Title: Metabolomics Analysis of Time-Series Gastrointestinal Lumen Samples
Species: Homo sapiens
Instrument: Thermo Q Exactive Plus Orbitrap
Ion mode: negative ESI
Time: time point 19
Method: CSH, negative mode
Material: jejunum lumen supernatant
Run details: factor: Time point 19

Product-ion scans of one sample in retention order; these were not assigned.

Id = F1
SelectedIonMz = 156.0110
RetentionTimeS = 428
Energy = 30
mz  relative abundance
78.9715  2
79.9794  3
80.8933  1
92.0490  47
96.8850  1
111.0666  1
156.0110  100

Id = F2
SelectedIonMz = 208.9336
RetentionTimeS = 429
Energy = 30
mz  relative abundance
76.9685  12
108.0160  12
126.9996  100
141.0150  22
141.9303  13
201.1661  25
206.1948  12

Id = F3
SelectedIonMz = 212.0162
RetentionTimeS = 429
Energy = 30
mz  relative abundance
92.0489  28
134.0267  5
136.0420  22
140.9999  29
146.0959  46
148.1116  100
156.0110  26

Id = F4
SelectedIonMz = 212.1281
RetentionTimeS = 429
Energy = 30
mz  relative abundance
92.0490  26
136.0421  24
140.9999  33
146.0959  45
148.1116  100
156.0109  20

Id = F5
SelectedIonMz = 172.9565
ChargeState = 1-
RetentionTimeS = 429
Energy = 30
mz  relative abundance
76.9685  2
154.9156  1
154.9458  100
172.9565  21

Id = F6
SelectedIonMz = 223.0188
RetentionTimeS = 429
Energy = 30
mz  relative abundance
99.0051  4
141.0153  100
141.0520  5
187.9515  3
203.0067  3

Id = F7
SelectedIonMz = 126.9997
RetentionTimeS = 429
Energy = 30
mz  relative abundance
100.7636  95
101.3811  89
102.4560  100

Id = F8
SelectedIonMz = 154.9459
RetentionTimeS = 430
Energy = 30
mz  relative abundance
72.9914  7
76.9687  1
147.0466  1
154.9458  100

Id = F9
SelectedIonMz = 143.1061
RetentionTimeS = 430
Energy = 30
mz  relative abundance
74.9159  45
87.6862  48
97.4738  45
135.5273  48
143.1064  100

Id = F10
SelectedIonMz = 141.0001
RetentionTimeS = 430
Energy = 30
mz  relative abundance
96.7478  100

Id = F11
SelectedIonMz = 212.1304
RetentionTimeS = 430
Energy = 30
mz  relative abundance
92.0490  32
134.0264  5
136.0423  23
141.0000  39
146.0959  49
148.1116  100
156.0110  20
212.1344  8

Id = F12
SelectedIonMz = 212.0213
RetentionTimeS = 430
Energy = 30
mz  relative abundance
92.0489  34
134.0266  5
136.0422  24
140.9999  39
146.0958  49
148.1116  100
156.0109  26

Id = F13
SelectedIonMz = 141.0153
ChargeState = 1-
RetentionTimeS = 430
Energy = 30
mz  relative abundance
71.9474  86
79.0576  93
82.9905  86
91.1180  85
91.8661  91
92.0220  93
102.8673  100
113.9172  98
133.1272  93
141.0172  97

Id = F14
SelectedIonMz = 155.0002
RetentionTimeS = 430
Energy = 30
mz  relative abundance
72.9914  100

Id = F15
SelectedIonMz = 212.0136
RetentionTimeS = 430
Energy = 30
mz  relative abundance
92.0490  29
134.0269  6
136.0420  23
141.0000  31
146.0960  46
148.1116  100
156.0107  19

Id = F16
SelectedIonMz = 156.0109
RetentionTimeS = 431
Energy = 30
mz  relative abundance
78.9719  1
79.9795  3
90.0080  1
92.0490  47
126.8284  1
152.9660  1
156.0109  100

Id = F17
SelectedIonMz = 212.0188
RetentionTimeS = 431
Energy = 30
mz  relative abundance
92.0490  33
134.0266  6
136.0422  25
141.0000  31
146.0959  49
148.1117  100
156.0110  23

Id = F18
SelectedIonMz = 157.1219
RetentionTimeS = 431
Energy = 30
mz  relative abundance
75.0073  14
89.0227  3
93.0522  5
98.9375  13
113.0956  2
113.9246  69
157.1219  100

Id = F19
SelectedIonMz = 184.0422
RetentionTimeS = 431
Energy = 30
mz  relative abundance
76.9684  6
94.9791  2
166.0320  10
184.0421  100

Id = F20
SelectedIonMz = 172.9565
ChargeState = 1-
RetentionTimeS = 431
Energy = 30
mz  relative abundance
76.9683  2
154.9458  100
154.9766  1
172.9565  21

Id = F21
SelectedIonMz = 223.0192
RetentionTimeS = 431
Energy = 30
mz  relative abundance
99.0043  3
141.0152  100
203.0016  4

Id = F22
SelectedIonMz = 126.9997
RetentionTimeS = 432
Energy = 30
mz  relative abundance
72.9362  95
118.9906  100

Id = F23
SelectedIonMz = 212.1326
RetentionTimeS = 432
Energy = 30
mz  relative abundance
92.0490  32
136.0422  20
140.9999  34
146.0960  50
148.1116  100
156.0110  20

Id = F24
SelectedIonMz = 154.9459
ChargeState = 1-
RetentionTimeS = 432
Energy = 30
mz  relative abundance
72.3108  1
72.9914  8
79.7070  1
154.9458  100

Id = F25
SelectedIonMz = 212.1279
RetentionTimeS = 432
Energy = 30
mz  relative abundance
92.0489  30
134.0261  5
136.0423  22
140.9999  33
146.0960  45
148.1116  100
156.0110  23

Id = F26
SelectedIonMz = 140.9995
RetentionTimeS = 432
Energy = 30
mz  relative abundance
105.0695  100
120.5704  95
136.6539  98

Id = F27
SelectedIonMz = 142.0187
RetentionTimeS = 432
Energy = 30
mz  relative abundance
74.2080  100

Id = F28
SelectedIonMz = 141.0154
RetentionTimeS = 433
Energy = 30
mz  relative abundance
115.7878  100
134.8151  94

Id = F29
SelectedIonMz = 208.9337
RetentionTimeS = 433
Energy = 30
mz  relative abundance
76.9686  9
125.0317  10
126.9996  100
172.9560  17
182.2091  10
201.1699  20

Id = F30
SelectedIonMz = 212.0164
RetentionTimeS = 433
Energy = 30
mz  relative abundance
92.0490  30
134.0265  7
136.0422  23
140.9999  30
146.0960  46
148.1116  100
156.0110  20

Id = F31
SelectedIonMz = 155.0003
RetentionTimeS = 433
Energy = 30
mz  relative abundance
72.9914  100

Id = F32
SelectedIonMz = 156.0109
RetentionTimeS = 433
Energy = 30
mz  relative abundance
78.9717  1
79.9795  4
89.1230  1
92.0490  49
134.1654  1
149.9326  1
156.0110  100

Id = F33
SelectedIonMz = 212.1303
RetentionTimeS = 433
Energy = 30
mz  relative abundance
92.0490  28
134.0267  5
136.0421  25
140.9999  33
146.0960  50
148.1116  100
156.0110  21

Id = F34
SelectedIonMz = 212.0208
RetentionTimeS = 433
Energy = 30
mz  relative abundance
92.0490  32
136.0422  24
141.0000  37
146.0959  51
148.1116  100
156.0109  24
212.0244  11

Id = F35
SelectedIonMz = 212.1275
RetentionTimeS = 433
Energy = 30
mz  relative abundance
92.0490  33
134.0267  5
136.0421  26
140.9999  35
146.0959  49
148.1116  100
156.0109  23

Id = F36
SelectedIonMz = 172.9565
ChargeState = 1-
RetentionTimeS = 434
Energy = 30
mz  relative abundance
76.9683  2
154.9458  100
154.9763  1
172.9564  20

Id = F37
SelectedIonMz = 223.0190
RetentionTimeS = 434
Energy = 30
mz  relative abundance
101.0364  3
141.0154  100
141.0522  3
203.0017  4

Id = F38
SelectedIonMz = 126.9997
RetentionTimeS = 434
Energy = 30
mz  relative abundance
80.7570  100
81.5928  93

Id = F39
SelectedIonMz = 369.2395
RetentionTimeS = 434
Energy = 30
mz  relative abundance
116.5618  83
117.6320  91
120.0718  79
160.2948  84
202.2844  85
321.1381  80
336.2596  85
364.5375  100

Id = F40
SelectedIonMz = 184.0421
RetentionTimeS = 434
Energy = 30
mz  relative abundance
75.0236  2
76.9685  3
94.9792  3
166.0314  8
184.0421  100

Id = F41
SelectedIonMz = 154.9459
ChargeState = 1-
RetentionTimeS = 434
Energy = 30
mz  relative abundance
71.9846  1
72.9914  8
78.4688  1
110.3256  1
118.3957  1
154.9458  100

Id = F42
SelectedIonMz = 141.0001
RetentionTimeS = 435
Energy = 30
mz  relative abundance
72.0209  85
79.0761  82
79.8825  81
109.9367  91
114.1495  77
117.0355  90
117.8576  82
122.0413  83
129.8486  100
135.9243  82

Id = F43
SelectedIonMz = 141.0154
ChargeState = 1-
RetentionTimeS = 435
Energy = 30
mz  relative abundance
70.9795  94
73.0490  100
73.9917  80
75.0616  89
75.9846  80
79.9287  87
86.0279  91
95.9424  70
120.9823  79
124.1511  85

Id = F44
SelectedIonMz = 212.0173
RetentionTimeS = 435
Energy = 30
mz  relative abundance
92.0490  32
134.0266  5
136.0422  23
140.9999  35
146.0959  50
148.1117  100
156.0110  23

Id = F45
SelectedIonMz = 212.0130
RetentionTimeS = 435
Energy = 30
mz  relative abundance
92.0490  32
134.0264  6
136.0422  25
140.9999  33
146.0959  45
148.1117  100
156.0109  24

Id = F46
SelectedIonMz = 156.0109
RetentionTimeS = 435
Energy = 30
mz  relative abundance
78.9717  2
79.9795  2
92.0490  45
93.0323  1
112.9189  1
156.0110  100

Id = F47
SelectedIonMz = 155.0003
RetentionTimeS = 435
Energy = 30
mz  relative abundance
72.9915  100
88.5820  15
113.5158  16

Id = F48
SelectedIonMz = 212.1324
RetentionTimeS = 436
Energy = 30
mz  relative abundance
92.0490  31
136.0420  24
140.9999  36
146.0959  51
148.1117  100
156.0111  22

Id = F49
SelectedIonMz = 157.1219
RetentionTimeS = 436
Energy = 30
mz  relative abundance
75.0073  10
89.0228  5
93.0526  9
96.9747  4
98.9378  11
113.0954  3
113.9247  64
157.1218  100

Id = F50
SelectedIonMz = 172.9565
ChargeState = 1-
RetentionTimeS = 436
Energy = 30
mz  relative abundance
76.9684  2
154.9459  100
154.9763  1
172.9565  20

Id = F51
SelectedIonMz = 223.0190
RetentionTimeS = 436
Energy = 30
mz  relative abundance
99.0052  4
141.0154  100
141.0513  3
166.8396  2

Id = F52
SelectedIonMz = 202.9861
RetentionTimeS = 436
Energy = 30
mz  relative abundance
74.9689  3
132.9801  6
160.9757  42
174.9912  100
202.9866  44

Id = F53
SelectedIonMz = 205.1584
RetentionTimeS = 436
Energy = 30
mz  relative abundance
94.4633  1
111.8862  1
203.0071  2
205.1585  100

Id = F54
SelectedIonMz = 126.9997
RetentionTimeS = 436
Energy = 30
mz  relative abundance
83.3727  100
104.9710  99

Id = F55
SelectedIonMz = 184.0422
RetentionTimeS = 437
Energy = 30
mz  relative abundance
76.9684  6
94.9786  3
122.0365  2
166.0315  9
184.0422  100

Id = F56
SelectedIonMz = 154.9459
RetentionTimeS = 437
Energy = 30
mz  relative abundance
72.9914  8
93.9998  1
154.9458  100

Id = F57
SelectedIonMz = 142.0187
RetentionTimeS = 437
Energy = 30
mz  relative abundance
83.1346  100
111.9411  97
120.0845  92

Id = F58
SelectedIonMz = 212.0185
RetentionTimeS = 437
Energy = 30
mz  relative abundance
92.0490  27
134.0265  5
136.0421  19
141.0000  34
146.0959  44
148.1116  100
156.0108  21

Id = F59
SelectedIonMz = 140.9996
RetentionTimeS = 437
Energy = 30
mz  relative abundance
73.9766  100
92.9607  100

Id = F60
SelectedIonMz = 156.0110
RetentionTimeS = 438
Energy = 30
mz  relative abundance
78.9717  1
79.9795  2
92.0490  45
156.0109  100

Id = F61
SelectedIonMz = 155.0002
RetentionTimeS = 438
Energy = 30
mz  relative abundance
72.9914  100
108.0299  22

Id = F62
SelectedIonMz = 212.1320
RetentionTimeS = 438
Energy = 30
mz  relative abundance
92.0490  31
136.0420  24
141.0000  31
146.0960  44
148.1116  100
156.0110  22

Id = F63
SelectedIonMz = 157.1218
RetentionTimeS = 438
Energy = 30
mz  relative abundance
72.9915  3
75.0073  11
93.0525  4
98.9379  14
113.0961  3
113.9247  67
157.1219  100

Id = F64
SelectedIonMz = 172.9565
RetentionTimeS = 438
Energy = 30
mz  relative abundance
76.9684  2
154.9160  1
154.9458  100
154.9834  1
172.9565  21

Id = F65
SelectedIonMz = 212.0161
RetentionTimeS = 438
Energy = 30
mz  relative abundance
92.0489  27
136.0421  26
140.9999  34
146.0959  45
148.1116  100
156.0108  19

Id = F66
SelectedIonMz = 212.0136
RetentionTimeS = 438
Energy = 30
mz  relative abundance
92.0490  35
134.0265  6
136.0419  29
140.9999  37
146.0959  52
148.1116  100
156.0109  21
212.0120  8

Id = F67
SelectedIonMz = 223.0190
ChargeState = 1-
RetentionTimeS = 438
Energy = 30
mz  relative abundance
74.8812  3
99.0045  2
105.9441  3
141.0153  100

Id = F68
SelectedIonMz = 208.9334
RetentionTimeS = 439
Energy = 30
mz  relative abundance
76.9682  9
126.9997  100
164.8788  8
172.9567  15
187.0054  9
191.0564  11

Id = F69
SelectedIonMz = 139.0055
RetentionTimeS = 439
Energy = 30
mz  relative abundance
96.9585  100
104.9899  5
105.0412  5
139.0054  34

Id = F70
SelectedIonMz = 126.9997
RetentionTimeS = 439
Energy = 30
mz  relative abundance
79.2038  100
80.7377  92
119.5363  95
124.3842  95

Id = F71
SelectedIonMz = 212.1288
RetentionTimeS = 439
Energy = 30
mz  relative abundance
92.0490  32
136.0423  27
141.0000  36
146.0960  51
148.1116  100
156.0110  25

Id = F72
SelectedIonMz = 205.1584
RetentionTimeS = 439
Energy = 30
mz  relative abundance
90.9085  1
126.9516  1
205.1585  100

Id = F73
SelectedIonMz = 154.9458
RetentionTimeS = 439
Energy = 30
mz  relative abundance
72.9914  6
90.7888  1
134.5495  1
147.0050  1
154.9458  100

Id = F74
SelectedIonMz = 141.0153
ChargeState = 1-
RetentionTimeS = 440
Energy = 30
mz  relative abundance
71.0905  83
82.0915  99
97.0854  99
114.9842  85
118.8479  89
124.0452  92
127.8646  95
127.9597  100
131.1147  86
132.9705  95

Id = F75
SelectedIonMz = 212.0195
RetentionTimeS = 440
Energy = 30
mz  relative abundance
92.0490  30
93.0329  5
134.0265  6
136.0421  24
141.0000  33
146.0958  50
148.1116  100
156.0109  21

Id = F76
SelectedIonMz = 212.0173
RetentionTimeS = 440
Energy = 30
mz  relative abundance
92.0489  33
134.0265  6
136.0422  24
141.0000  33
146.0959  47
148.1116  100
156.0110  22

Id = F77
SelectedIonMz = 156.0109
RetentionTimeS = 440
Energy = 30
mz  relative abundance
78.9718  2
79.9793  4
92.0490  48
156.0109  100

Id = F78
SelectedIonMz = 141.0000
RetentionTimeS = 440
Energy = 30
mz  relative abundance
99.2108  100
99.4879  83

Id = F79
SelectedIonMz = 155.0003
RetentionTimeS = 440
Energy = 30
mz  relative abundance
72.9915  100
102.2461  14
121.8715  14
131.6126  15
132.7396  15
133.2288  16

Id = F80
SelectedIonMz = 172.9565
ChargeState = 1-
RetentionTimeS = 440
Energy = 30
mz  relative abundance
76.9685  2
154.9458  100
154.9833  1
172.9564  21

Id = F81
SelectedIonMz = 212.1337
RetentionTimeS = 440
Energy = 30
mz  relative abundance
92.0490  28
134.0264  5
136.0420  25
140.9998  31
146.0959  48
148.1116  100
156.0111  21

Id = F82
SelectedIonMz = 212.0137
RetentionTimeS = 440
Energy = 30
mz  relative abundance
92.0489  32
136.0422  26
140.9998  30
146.0959  44
148.1116  100
156.0108  22
212.0121  7

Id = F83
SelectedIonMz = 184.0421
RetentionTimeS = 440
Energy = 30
mz  relative abundance
76.9685  6
94.9791  2
109.9004  1
166.0314  8
182.0256  2
184.0421  100

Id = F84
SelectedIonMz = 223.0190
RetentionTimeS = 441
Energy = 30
mz  relative abundance
99.0049  5
111.0485  3
141.0154  100
141.0518  4

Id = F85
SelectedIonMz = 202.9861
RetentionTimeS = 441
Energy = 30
mz  relative abundance
132.9808  9
160.9754  46
174.9910  100
202.9856  40

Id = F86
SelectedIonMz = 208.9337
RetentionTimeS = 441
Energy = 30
mz  relative abundance
126.9997  100
141.0152  16
147.1738  8
154.9460  11

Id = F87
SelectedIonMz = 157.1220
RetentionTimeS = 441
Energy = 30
mz  relative abundance
75.0071  14
89.0226  3
93.0522  5
98.9374  18
113.0954  5
113.9247  79
114.9317  3
157.1218  100

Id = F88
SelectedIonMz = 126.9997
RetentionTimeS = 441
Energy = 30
mz  relative abundance
73.8881  80
78.1045  90
84.9844  91
85.9229  82
88.1073  85
90.0080  85
92.9583  92
110.0432  95
114.8919  100
122.0073  92

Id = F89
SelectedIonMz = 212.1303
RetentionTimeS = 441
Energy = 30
mz  relative abundance
92.0490  35
134.0265  6
136.0422  25
140.9999  38
146.0959  48
148.1116  100
156.0110  25
197.0367  5

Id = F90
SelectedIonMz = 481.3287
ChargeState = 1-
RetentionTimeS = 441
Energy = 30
mz  relative abundance
71.3645  48
128.5839  47
135.9622  44
152.7327  63
203.0132  52
391.2315  100

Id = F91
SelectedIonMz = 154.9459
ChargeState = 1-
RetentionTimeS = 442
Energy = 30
mz  relative abundance
72.9916  9
106.9483  1
154.9459  100

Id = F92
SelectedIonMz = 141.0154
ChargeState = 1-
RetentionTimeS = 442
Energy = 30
mz  relative abundance
75.5548  89
85.6923  79
86.6516  89
110.8404  92
116.1127  100
129.3339  90
135.7085  83

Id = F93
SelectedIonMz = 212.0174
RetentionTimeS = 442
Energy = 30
mz  relative abundance
92.0490  32
134.0266  6
136.0424  22
141.0000  35
146.0960  46
148.1116  100
156.0111  22
212.0135  7

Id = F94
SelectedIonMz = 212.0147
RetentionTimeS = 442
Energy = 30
mz  relative abundance
92.0490  31
134.0266  6
136.0421  22
141.0000  33
146.0959  47
148.1116  100
156.0108  22

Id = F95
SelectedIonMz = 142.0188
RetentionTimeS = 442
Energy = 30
mz  relative abundance
73.9358  100

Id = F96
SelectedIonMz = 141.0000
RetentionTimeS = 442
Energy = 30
mz  relative abundance
71.2106  92
81.3176  98
86.8701  100
93.5805  88

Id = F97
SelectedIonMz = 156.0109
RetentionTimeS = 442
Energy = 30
mz  relative abundance
78.9716  2
79.9796  2
92.0490  48
121.8472  1
122.9949  1
156.0109  100

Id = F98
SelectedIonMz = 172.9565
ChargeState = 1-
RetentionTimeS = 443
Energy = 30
mz  relative abundance
76.9685  2
154.9157  1
154.9458  100
172.9565  20

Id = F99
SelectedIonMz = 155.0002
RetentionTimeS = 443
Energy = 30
mz  relative abundance
72.9914  100
113.8916  17
155.0010  18

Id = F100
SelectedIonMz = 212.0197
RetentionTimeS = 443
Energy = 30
mz  relative abundance
92.0490  37
134.0268  5
136.0421  22
140.9998  34
146.0959  49
148.1116  100
156.0109  23
